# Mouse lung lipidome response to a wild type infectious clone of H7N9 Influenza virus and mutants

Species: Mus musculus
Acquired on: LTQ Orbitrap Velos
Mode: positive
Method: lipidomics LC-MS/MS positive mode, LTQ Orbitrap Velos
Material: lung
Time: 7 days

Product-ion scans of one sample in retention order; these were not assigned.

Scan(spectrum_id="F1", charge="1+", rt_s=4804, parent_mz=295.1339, masses=[99.130, 113.143, 123.118, 135.021, 137.060, 149.076, 151.136, 153.115, 156.974, 159.170, 165.061, 167.187, 177.139, 179.156, 181.160, 183.086, 191.103, 193.103, 195.139, 207.004, 209.084, 211.080, 219.230, 221.198, 225.027, 231.184, 235.098, 236.079, 237.059, 249.203, 251.158, 253.037, 259.133, 267.185, 277.213, 278.249], heights=[3, 2, 9, 2, 5, 6, 4, 2, 4, 2, 4, 2, 4, 4, 3, 3, 3, 3, 3, 39, 4, 3, 2, 5, 4, 2, 10, 3, 82, 7, 4, 9, 9, 6, 100, 6])

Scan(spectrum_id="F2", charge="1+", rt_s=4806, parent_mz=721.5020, masses=[184.053, 185.062, 255.176, 361.317, 437.400, 441.320, 461.472, 489.427, 507.244, 515.298, 529.600, 531.413, 533.474, 549.438, 559.461, 561.536, 580.626, 589.583, 591.608, 597.606, 623.488, 633.665, 643.621, 645.598, 647.420, 659.192, 661.538, 663.596, 665.526, 675.763, 676.787, 677.655, 685.684, 702.893, 703.675, 704.670], heights=[90, 11, 8, 8, 9, 8, 8, 7, 6, 10, 8, 7, 14, 8, 7, 11, 10, 13, 13, 11, 16, 9, 9, 8, 16, 7, 72, 14, 14, 9, 12, 9, 11, 21, 100, 30])

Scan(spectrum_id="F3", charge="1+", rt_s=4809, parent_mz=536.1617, masses=[97.101, 100.112, 109.100, 123.116, 147.065, 149.044, 167.054, 221.083, 223.062, 225.041, 239.093, 281.049, 283.029, 299.060, 302.907, 320.917, 326.963, 341.016, 344.974, 355.070, 358.844, 359.026, 399.003, 415.034, 417.854, 451.859, 476.867, 503.105], heights=[1, 6, 1, 1, 4, 59, 12, 12, 10, 4, 7, 77, 1, 100, 2, 3, 7, 9, 26, 3, 3, 14, 1, 42, 9, 1, 7, 1])

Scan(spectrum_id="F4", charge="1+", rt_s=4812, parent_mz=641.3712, masses=[195.025, 277.154, 283.232, 284.171, 311.369, 312.346, 325.181, 335.305, 369.149, 393.228, 395.238, 401.382, 405.342, 409.326, 425.105, 459.473, 469.244, 481.265, 509.480, 511.366, 523.503, 542.404, 553.215, 565.559, 567.399, 575.654, 581.459, 583.479, 584.727, 585.457, 596.439, 605.689, 606.479, 622.643, 623.508, 624.411], heights=[22, 5, 29, 6, 13, 9, 8, 6, 5, 7, 5, 8, 5, 6, 10, 5, 5, 6, 8, 6, 5, 6, 8, 7, 11, 5, 20, 15, 5, 5, 6, 6, 10, 32, 100, 23])

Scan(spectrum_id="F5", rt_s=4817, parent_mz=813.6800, masses=[184.021, 184.872, 627.672, 628.710, 629.529, 673.697, 728.668, 753.623, 754.602, 755.548, 771.794, 778.950, 794.822, 795.770, 796.769], heights=[100, 4, 2, 20, 1, 1, 2, 6, 3, 2, 1, 1, 3, 26, 2])

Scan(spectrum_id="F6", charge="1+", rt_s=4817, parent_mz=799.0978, masses=[100.112, 100.988, 109.100, 120.966, 121.907, 146.981, 168.121, 168.131, 181.082, 184.072, 185.076, 227.953, 240.759, 246.817, 258.079, 261.284, 314.922, 356.700, 429.064, 559.917, 575.981, 657.282, 792.451], heights=[9, 3, 5, 4, 3, 15, 3, 3, 5, 100, 5, 3, 3, 3, 3, 4, 21, 3, 11, 4, 4, 3, 4])

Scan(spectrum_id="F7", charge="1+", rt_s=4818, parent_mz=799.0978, masses=[184.118, 195.172, 345.092, 411.203, 428.216, 429.112, 453.445, 511.173, 524.582, 547.529, 553.298, 593.729, 603.765, 604.950, 616.953, 629.634, 657.756, 658.767, 667.427, 669.518, 710.614, 711.704, 725.697, 737.951, 738.950, 739.738, 740.718, 741.641, 754.651, 755.651, 756.709, 763.787, 767.610, 780.841, 781.831, 782.806], heights=[22, 4, 4, 4, 5, 6, 6, 4, 5, 4, 5, 10, 6, 7, 4, 5, 25, 4, 5, 7, 5, 13, 7, 14, 14, 100, 52, 12, 6, 20, 7, 7, 4, 35, 55, 6])

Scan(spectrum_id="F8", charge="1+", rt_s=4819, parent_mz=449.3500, masses=[85.088, 86.118, 99.069, 123.057, 141.044, 142.063, 143.132, 148.969, 151.120, 193.113, 277.118, 288.252, 289.197, 290.128, 291.104, 295.105, 307.208, 308.179, 309.163, 318.293, 349.238, 361.317, 373.335, 375.397, 389.298, 390.342, 391.238, 403.414, 406.330, 407.311, 413.306, 414.297, 430.691, 431.345, 432.328, 433.149], heights=[23, 15, 18, 4, 84, 63, 16, 5, 4, 3, 4, 3, 33, 85, 100, 4, 8, 28, 33, 3, 5, 6, 3, 3, 12, 4, 9, 9, 4, 5, 12, 3, 7, 66, 12, 10])

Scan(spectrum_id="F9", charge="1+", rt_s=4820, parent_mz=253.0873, masses=[95.085, 97.101, 98.984, 100.112, 107.085, 108.926, 109.101, 111.116, 116.967, 121.101, 123.080, 123.116, 125.095, 126.936, 132.962, 137.095, 149.132, 150.956, 150.972, 151.112, 159.115, 168.983, 177.126, 179.066, 193.020, 193.131, 195.035, 195.100, 197.117, 210.146, 211.030, 211.152, 217.157, 235.128, 235.165, 235.202], heights=[3, 2, 2, 6, 2, 70, 5, 2, 10, 3, 3, 3, 1, 13, 22, 2, 4, 2, 6, 2, 2, 100, 2, 2, 2, 2, 9, 3, 2, 2, 18, 4, 3, 2, 4, 2])

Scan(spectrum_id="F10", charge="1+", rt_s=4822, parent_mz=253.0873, masses=[111.142, 123.106, 125.123, 127.099, 137.094, 139.146, 141.107, 143.044, 151.120, 153.066, 155.139, 165.112, 168.936, 171.151, 175.101, 176.040, 177.091, 179.232, 181.141, 191.141, 192.994, 193.884, 195.040, 195.977, 197.139, 207.249, 210.239, 210.989, 217.167, 235.162, 236.002], heights=[3, 4, 2, 1, 3, 1, 2, 1, 3, 2, 1, 2, 9, 2, 3, 1, 2, 3, 1, 1, 19, 2, 30, 3, 4, 5, 6, 100, 14, 70, 5])

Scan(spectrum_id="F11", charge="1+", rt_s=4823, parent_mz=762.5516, masses=[183.996, 185.033, 506.302, 577.623, 607.500, 621.498, 638.550, 663.448, 664.183, 702.761, 704.720, 718.091, 719.457, 726.821, 743.793, 744.699, 745.665], heights=[43, 2, 1, 5, 8, 2, 1, 100, 5, 2, 1, 1, 2, 1, 1, 6, 2])

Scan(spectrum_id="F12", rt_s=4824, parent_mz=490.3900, masses=[122.972, 137.062, 139.113, 151.066, 169.123, 236.267, 246.051, 250.130, 289.108, 292.098, 309.048, 327.084, 345.173, 360.381, 372.289, 373.195, 391.190, 402.103, 411.433, 416.376, 427.181, 429.444, 430.352, 431.214, 432.395, 433.391, 439.420, 445.300, 446.404, 450.110, 454.404, 455.204, 456.187, 472.385, 473.302, 481.917], heights=[3, 4, 3, 3, 4, 3, 3, 3, 4, 3, 3, 5, 3, 3, 3, 3, 78, 10, 3, 3, 6, 3, 16, 5, 11, 6, 4, 38, 3, 8, 8, 20, 3, 100, 35, 3])

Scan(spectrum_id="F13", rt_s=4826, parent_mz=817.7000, masses=[184.088, 185.061, 186.108, 353.247, 441.435, 501.511, 523.431, 629.800, 631.576, 632.705, 671.762, 676.779, 677.869, 685.599, 687.596, 705.469, 718.134, 729.667, 732.581, 743.821, 755.185, 755.885, 757.726, 758.703, 759.865, 771.776, 773.755, 774.639, 775.637, 776.716, 781.798, 782.792, 799.040, 799.847, 800.758], heights=[100, 21, 4, 1, 1, 1, 1, 1, 1, 5, 1, 5, 3, 1, 3, 1, 2, 1, 1, 2, 1, 1, 7, 2, 3, 2, 1, 2, 3, 1, 1, 1, 8, 32, 5])

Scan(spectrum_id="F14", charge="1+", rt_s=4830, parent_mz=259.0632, masses=[115.034, 117.097, 121.122, 123.053, 128.156, 129.123, 133.072, 135.122, 140.091, 145.006, 146.141, 149.147, 157.009, 159.095, 161.181, 173.041, 175.124, 176.112, 177.102, 181.177, 185.156, 187.078, 198.203, 199.208, 200.853, 202.991, 213.201, 215.055, 217.125, 223.093, 223.796, 227.264, 241.170, 242.173, 244.720, 250.184], heights=[3, 5, 3, 10, 4, 5, 6, 4, 3, 4, 7, 4, 10, 6, 4, 5, 17, 3, 14, 8, 13, 11, 11, 35, 14, 10, 9, 8, 40, 6, 3, 9, 100, 40, 4, 6])

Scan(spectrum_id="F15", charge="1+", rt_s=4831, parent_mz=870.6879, masses=[184.019, 184.952, 307.370, 549.662, 551.630, 559.715, 573.741, 597.661, 599.729, 606.443, 608.703, 613.433, 627.695, 638.910, 657.830, 672.946, 684.301, 685.763, 725.806, 740.481, 766.829, 782.954, 785.721, 799.399, 810.102, 810.916, 811.986, 812.784, 821.783, 826.741, 828.297, 829.342, 835.080, 851.871, 852.886, 853.877], heights=[100, 2, 2, 2, 3, 2, 2, 3, 2, 2, 2, 2, 3, 2, 2, 2, 2, 7, 2, 2, 2, 3, 7, 2, 4, 10, 3, 8, 2, 2, 4, 2, 3, 9, 37, 18])

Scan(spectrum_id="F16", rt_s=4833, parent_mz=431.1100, masses=[98.984, 100.111, 123.041, 149.044, 208.952, 210.949, 311.293, 316.924, 318.920, 320.917, 343.014, 359.027, 361.024], heights=[100, 1, 1, 1, 38, 18, 2, 7, 3, 7, 5, 1, 9])

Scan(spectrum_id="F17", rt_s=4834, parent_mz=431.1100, masses=[98.967, 123.064, 125.082, 195.030, 208.894, 210.889, 223.053, 236.992, 237.803, 259.077, 271.244, 273.133, 283.129, 288.946, 301.161, 307.086, 311.355, 317.946, 318.862, 319.946, 320.891, 322.008, 331.359, 333.355, 341.091, 342.024, 343.017, 357.164, 368.324, 369.286, 371.193, 373.092, 395.279, 412.387, 413.342, 414.243], heights=[1, 1, 3, 2, 14, 4, 1, 42, 2, 1, 1, 2, 2, 1, 1, 1, 2, 2, 49, 3, 100, 3, 1, 1, 4, 4, 19, 2, 2, 2, 5, 3, 1, 5, 19, 6])

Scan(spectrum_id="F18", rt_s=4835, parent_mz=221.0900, masses=[90.952, 102.952, 104.967, 116.967, 118.983, 132.999, 136.994, 160.926, 161.030, 161.095, 179.040, 221.087], heights=[1, 2, 3, 2, 32, 2, 1, 2, 29, 1, 8, 100])

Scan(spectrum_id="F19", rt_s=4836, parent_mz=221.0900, masses=[95.034, 99.090, 108.991, 111.117, 113.104, 119.117, 121.126, 123.056, 124.958, 137.080, 145.179, 147.952, 149.056, 150.126, 151.168, 161.007, 161.930, 163.154, 164.014, 165.116, 166.026, 175.129, 177.076, 178.197, 179.166, 180.047, 190.772, 193.233, 203.095, 204.039], heights=[3, 1, 2, 2, 3, 4, 2, 6, 2, 4, 5, 3, 5, 1, 2, 30, 2, 12, 1, 13, 3, 14, 10, 3, 18, 5, 3, 10, 100, 8])

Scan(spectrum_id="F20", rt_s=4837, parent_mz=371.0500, masses=[106.086, 116.967, 118.983, 159.014, 161.030, 192.896, 195.035, 237.082, 252.953, 268.948, 285.008, 295.000, 310.995, 329.006, 353.042, 355.068, 371.052], heights=[1, 14, 2, 3, 2, 2, 100, 1, 2, 8, 2, 2, 10, 12, 4, 2, 6])

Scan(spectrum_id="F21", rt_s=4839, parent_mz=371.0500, masses=[106.114, 111.046, 123.091, 129.007, 147.026, 161.139, 177.133, 181.173, 195.035, 209.143, 211.169, 237.104, 238.119, 239.151, 241.177, 252.965, 255.192, 259.174, 260.041, 271.218, 282.204, 283.089, 295.018, 297.221, 310.253, 311.061, 313.195, 325.288, 329.016, 330.010, 335.352, 343.254, 352.374, 353.194, 354.388, 355.117], heights=[2, 3, 2, 14, 11, 3, 2, 2, 20, 1, 2, 3, 2, 2, 16, 4, 4, 44, 2, 2, 1, 7, 13, 2, 2, 14, 5, 3, 93, 3, 2, 1, 9, 38, 6, 100])

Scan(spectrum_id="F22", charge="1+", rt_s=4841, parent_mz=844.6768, masses=[184.024, 185.062, 393.111, 524.354, 547.638, 573.565, 606.568, 627.563, 644.842, 651.039, 659.738, 698.688, 703.794, 714.562, 740.889, 745.829, 756.920, 770.550, 781.841, 782.877, 784.783, 785.764, 786.692, 798.874, 800.054, 801.732, 808.855, 826.766, 827.753], heights=[100, 6, 8, 1, 1, 1, 1, 1, 1, 1, 10, 1, 3, 2, 1, 1, 2, 2, 1, 2, 5, 2, 5, 1, 2, 1, 1, 32, 4])

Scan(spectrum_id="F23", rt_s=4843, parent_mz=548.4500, masses=[269.061, 295.106, 305.140, 306.150, 312.162, 341.198, 397.333, 407.315, 418.358, 430.345, 431.429, 436.291, 444.379, 445.544, 447.404, 448.433, 449.469, 460.364, 473.463, 475.427, 485.354, 488.348, 489.285, 490.352, 491.341, 492.523, 493.355, 495.913, 503.505, 504.484, 512.364, 513.378, 529.620, 530.490, 531.353, 539.897], heights=[5, 5, 9, 14, 8, 7, 7, 6, 22, 6, 9, 5, 5, 5, 7, 19, 56, 8, 9, 19, 8, 23, 13, 20, 12, 7, 7, 5, 12, 6, 14, 9, 14, 100, 66, 10])

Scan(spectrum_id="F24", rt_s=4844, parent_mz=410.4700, masses=[100.090, 216.965, 278.245, 280.257, 350.267, 351.192, 352.374, 353.226, 364.354, 365.340, 366.269, 369.223, 374.413, 375.315, 392.317, 393.289], heights=[17, 70, 6, 11, 22, 16, 10, 6, 6, 9, 7, 9, 17, 8, 100, 60])

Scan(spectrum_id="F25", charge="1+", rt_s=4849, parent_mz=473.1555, masses=[100.112, 100.118, 103.075, 104.078, 106.846, 115.893, 116.967, 117.073, 188.895, 195.035, 197.080, 209.076, 211.234, 236.977, 237.081, 255.120, 267.118, 291.313, 305.091, 313.160, 325.156, 361.155, 377.656, 417.216], heights=[3, 1, 12, 3, 2, 2, 17, 2, 2, 100, 2, 3, 2, 2, 41, 3, 4, 2, 3, 2, 2, 5, 2, 11])

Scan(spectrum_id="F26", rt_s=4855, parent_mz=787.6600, masses=[184.001, 184.953, 253.138, 328.776, 367.115, 392.260, 393.335, 396.420, 420.441, 531.566, 555.436, 581.472, 593.269, 597.472, 633.514, 643.713, 646.614, 647.582, 649.568, 657.536, 673.562, 675.713, 699.420, 709.930, 713.536, 724.748, 727.695, 728.525, 729.647, 743.552, 744.597, 751.646, 752.894, 769.042, 769.744, 770.579], heights=[100, 5, 1, 1, 2, 2, 3, 1, 1, 1, 2, 2, 2, 1, 2, 1, 3, 1, 2, 4, 2, 2, 2, 1, 4, 1, 7, 3, 5, 3, 3, 4, 2, 7, 44, 4])

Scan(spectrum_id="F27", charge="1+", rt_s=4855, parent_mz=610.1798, masses=[100.112, 147.064, 149.044, 167.054, 221.083, 225.042, 239.093, 255.228, 266.997, 268.978, 281.050, 283.261, 285.008, 299.060, 311.291, 326.964, 339.035, 344.974, 355.068, 359.028, 400.982, 415.034, 418.993], heights=[5, 1, 19, 4, 29, 3, 14, 2, 6, 2, 16, 13, 40, 23, 2, 1, 2, 6, 100, 1, 12, 9, 7])

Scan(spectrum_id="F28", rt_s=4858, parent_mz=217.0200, masses=[91.120, 97.118, 99.110, 111.095, 113.977, 115.008, 121.109, 127.001, 129.075, 133.098, 135.075, 139.036, 143.136, 145.010, 155.087, 156.098, 157.057, 158.017, 159.073, 161.044, 170.148, 171.135, 171.985, 173.077, 174.217, 175.078, 176.015, 181.030, 185.176, 189.225, 199.103, 200.097], heights=[5, 5, 1, 15, 4, 4, 7, 8, 3, 5, 4, 2, 7, 3, 42, 4, 97, 50, 15, 17, 2, 8, 2, 85, 4, 48, 59, 3, 6, 13, 100, 24])

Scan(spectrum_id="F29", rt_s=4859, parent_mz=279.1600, masses=[123.017, 125.077, 135.107, 136.996, 139.122, 141.045, 149.001, 151.117, 153.079, 155.076, 163.108, 165.078, 167.034, 169.090, 177.113, 179.107, 180.981, 191.128, 195.154, 201.132, 205.017, 207.143, 209.215, 217.147, 219.153, 221.095, 222.092, 223.179, 233.129, 235.245, 236.213, 237.205, 243.129, 251.293, 261.166, 262.137], heights=[5, 3, 2, 2, 2, 2, 16, 3, 2, 2, 2, 2, 10, 2, 3, 2, 3, 2, 2, 2, 100, 2, 4, 2, 9, 12, 2, 3, 4, 2, 2, 5, 10, 3, 61, 4])

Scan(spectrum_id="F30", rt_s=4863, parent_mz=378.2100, masses=[97.064, 99.044, 100.112, 109.100, 115.075, 123.080, 123.116, 149.937, 151.147, 155.104, 161.134, 164.106, 184.790, 195.124, 222.149, 320.001, 356.178, 357.128, 360.204, 360.283], heights=[53, 78, 78, 67, 57, 50, 36, 32, 35, 42, 33, 42, 27, 36, 46, 33, 37, 31, 33, 100])

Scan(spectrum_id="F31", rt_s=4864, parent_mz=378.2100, masses=[85.105, 98.951, 109.077, 111.041, 113.072, 115.147, 123.101, 137.027, 139.038, 141.095, 155.159, 157.060, 164.832, 179.139, 183.228, 193.181, 195.098, 206.195, 222.123, 248.246, 265.324, 293.210, 301.136, 315.089, 318.159, 319.254, 320.178, 321.303, 333.271, 335.212, 336.341, 343.287, 350.398, 359.291, 360.276, 361.210], heights=[5, 12, 6, 12, 10, 13, 15, 7, 4, 8, 6, 6, 7, 4, 5, 6, 9, 7, 5, 9, 4, 5, 4, 13, 29, 16, 13, 10, 10, 5, 4, 9, 4, 18, 100, 44])

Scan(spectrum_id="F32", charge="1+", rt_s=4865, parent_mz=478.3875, masses=[122.988, 127.073, 221.085, 290.218, 327.317, 348.246, 369.153, 371.205, 379.316, 380.297, 390.330, 404.249, 418.229, 419.231, 420.258, 421.283, 422.410, 431.858, 433.323, 434.254, 442.483, 443.345, 460.369, 461.296], heights=[2, 1, 1, 1, 1, 1, 1, 3, 2, 1, 2, 2, 6, 2, 3, 1, 1, 1, 100, 3, 2, 2, 24, 20])

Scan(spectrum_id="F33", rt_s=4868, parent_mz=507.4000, masses=[179.137, 195.114, 205.232, 261.233, 271.202, 307.236, 319.254, 325.269, 335.308, 345.399, 349.368, 351.356, 367.279, 377.293, 379.178, 393.344, 409.354, 419.444, 425.216, 431.310, 433.436, 443.478, 445.532, 447.517, 448.440, 449.406, 450.086, 461.388, 462.378, 463.545, 471.440, 477.475, 479.387, 489.367, 490.478, 498.734], heights=[2, 3, 2, 2, 6, 2, 2, 2, 3, 3, 2, 2, 2, 3, 3, 3, 2, 9, 2, 3, 5, 2, 5, 20, 11, 12, 20, 20, 100, 4, 9, 2, 2, 89, 12, 3])

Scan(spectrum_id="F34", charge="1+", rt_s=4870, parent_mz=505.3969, masses=[123.077, 171.084, 181.087, 205.095, 256.207, 283.203, 307.320, 309.337, 335.383, 337.338, 347.325, 365.149, 368.845, 371.284, 395.396, 401.341, 405.406, 406.464, 417.274, 429.103, 430.176, 431.283, 443.320, 445.404, 447.101, 448.077, 459.383, 460.386, 461.308, 463.533, 475.535, 482.864, 486.334, 487.469, 488.440, 496.954], heights=[5, 3, 6, 6, 4, 9, 3, 4, 5, 4, 5, 6, 4, 3, 3, 3, 7, 5, 5, 5, 3, 6, 4, 22, 24, 7, 4, 15, 5, 5, 4, 4, 8, 100, 24, 19])

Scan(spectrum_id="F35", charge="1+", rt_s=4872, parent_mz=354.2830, masses=[103.076, 175.073, 335.271, 336.382, 337.224], heights=[100, 67, 2, 7, 30])

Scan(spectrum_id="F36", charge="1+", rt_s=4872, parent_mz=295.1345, masses=[99.087, 111.142, 123.071, 137.134, 139.148, 149.146, 151.064, 153.129, 157.107, 159.145, 163.143, 177.154, 183.130, 191.169, 193.209, 195.246, 197.145, 206.994, 211.151, 219.256, 221.114, 222.112, 225.125, 235.045, 235.915, 237.061, 238.022, 239.227, 241.219, 249.171, 253.131, 259.266, 263.229, 267.201, 277.176, 277.940], heights=[2, 4, 5, 5, 4, 7, 3, 2, 2, 4, 3, 5, 3, 3, 3, 4, 3, 38, 5, 3, 3, 2, 4, 13, 3, 100, 3, 5, 3, 7, 8, 11, 4, 4, 92, 8])

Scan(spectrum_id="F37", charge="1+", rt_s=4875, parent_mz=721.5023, masses=[184.061, 184.966, 283.352, 295.276, 341.208, 399.274, 401.310, 409.344, 437.459, 459.329, 463.345, 469.385, 493.477, 531.632, 533.497, 535.547, 559.442, 589.689, 591.477, 595.484, 603.572, 623.653, 631.508, 632.632, 633.348, 645.517, 647.451, 659.803, 661.532, 662.403, 663.581, 675.670, 685.763, 686.961, 703.608, 704.552], heights=[56, 12, 6, 6, 8, 6, 8, 6, 9, 13, 7, 7, 6, 7, 6, 7, 7, 7, 8, 7, 7, 19, 11, 7, 12, 8, 8, 8, 49, 9, 18, 6, 14, 6, 100, 19])

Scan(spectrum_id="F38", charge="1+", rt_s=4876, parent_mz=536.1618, masses=[95.085, 100.112, 109.100, 147.065, 149.044, 167.054, 221.083, 223.062, 225.042, 239.093, 281.049, 283.031, 297.081, 299.060, 302.907, 320.919, 322.914, 326.964, 341.016, 344.974, 355.068, 358.843, 359.026, 415.034, 417.855, 476.868, 503.104], heights=[1, 6, 1, 3, 58, 14, 11, 10, 5, 6, 76, 2, 1, 100, 2, 3, 2, 6, 10, 26, 2, 2, 16, 40, 13, 8, 1])

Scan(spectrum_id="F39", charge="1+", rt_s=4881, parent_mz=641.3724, masses=[195.056, 253.198, 255.242, 281.151, 283.299, 291.289, 311.244, 353.238, 379.266, 405.354, 409.136, 427.152, 435.301, 439.387, 447.472, 459.283, 479.407, 495.346, 511.423, 537.416, 542.465, 553.494, 565.479, 567.461, 577.536, 579.790, 581.265, 582.257, 583.410, 597.499, 599.321, 605.548, 606.726, 622.639, 623.585, 624.534], heights=[39, 6, 11, 7, 25, 6, 15, 10, 7, 11, 11, 8, 7, 6, 8, 7, 9, 9, 9, 8, 8, 12, 7, 9, 7, 8, 29, 10, 24, 9, 11, 10, 9, 42, 100, 24])

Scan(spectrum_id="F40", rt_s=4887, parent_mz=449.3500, masses=[99.061, 100.114, 123.062, 141.143, 142.100, 143.123, 148.988, 150.004, 150.986, 207.148, 263.182, 289.132, 290.133, 291.136, 295.268, 307.225, 308.178, 309.189, 333.304, 335.218, 347.294, 349.137, 360.319, 361.350, 371.292, 373.200, 375.381, 389.290, 391.365, 393.233, 403.367, 405.316, 413.348, 431.370, 432.301, 433.152], heights=[18, 8, 4, 76, 57, 14, 5, 3, 5, 3, 3, 29, 82, 100, 4, 9, 22, 32, 3, 3, 4, 4, 2, 9, 2, 5, 3, 19, 9, 2, 4, 2, 7, 71, 10, 17])
